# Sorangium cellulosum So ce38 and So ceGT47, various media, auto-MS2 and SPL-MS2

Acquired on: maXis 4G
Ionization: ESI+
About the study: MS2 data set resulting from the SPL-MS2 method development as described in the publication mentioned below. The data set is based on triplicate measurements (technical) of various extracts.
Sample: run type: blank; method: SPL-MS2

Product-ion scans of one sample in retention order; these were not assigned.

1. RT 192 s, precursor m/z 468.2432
229.1548 78
240.0964 25
272.1789 22
305.1830 22
314.1954 28
315.6675 100
316.1690 72
316.6718 23
331.1549 21
357.1859 18
367.7258 22
410.2400 17
415.2273 19
419.2336 20
465.9248 23

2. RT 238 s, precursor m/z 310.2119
244.1307 100
303.7015 79

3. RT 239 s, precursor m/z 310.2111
213.1606 88
244.1291 100
279.1669 97

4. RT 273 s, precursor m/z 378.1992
185.1672 18
255.1393 16
325.6792 14
326.1689 26
334.6848 100
335.1864 39
364.2398 15

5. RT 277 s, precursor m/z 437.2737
181.1339 5
183.1491 9
211.1438 18
213.1214 10
229.1549 56
230.1570 7
301.6876 5
324.1925 11
326.2073 100
327.2096 12
399.2632 9

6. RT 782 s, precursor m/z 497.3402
184.0734 100
185.0768 9
258.1099 10
282.2785 10
313.2717 21
454.2935 31
455.2962 8
478.3279 21
479.3294 5
497.3429 24

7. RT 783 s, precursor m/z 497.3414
184.0734 100
185.0759 3
239.2368 2
258.1102 10
259.1166 2
282.2789 5
313.2729 15
314.2756 3
419.2596 4
454.2939 10
478.3297 14
479.3322 5
480.7502 2
497.3426 24

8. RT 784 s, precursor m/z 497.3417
184.0732 100
185.0764 6
186.0822 4
240.0979 2
258.1097 10
282.2786 4
313.2744 15
314.2790 3
419.2570 4
454.2921 10
478.3299 19
479.3345 5
497.3425 22

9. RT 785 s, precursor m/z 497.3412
184.0734 100
185.0787 7
258.1096 15
282.2809 6
283.2771 5
313.2739 12
314.2729 6
419.2534 8
454.2937 10
455.2957 8
478.3312 14
479.3329 7
497.3424 19

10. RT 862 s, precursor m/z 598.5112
155.1059 5
165.1274 5
183.1404 5
235.2394 4
245.2262 20
246.2306 11
253.2529 16
254.2580 5
263.2372 33
264.2390 5
281.2477 100
282.2504 25
283.2534 7
297.2406 9
298.2440 5
299.2570 25
300.2600 7
301.1407 4
316.2872 6
321.2403 12
322.2430 5
340.2884 6
579.5004 8
580.5073 4
598.5154 5
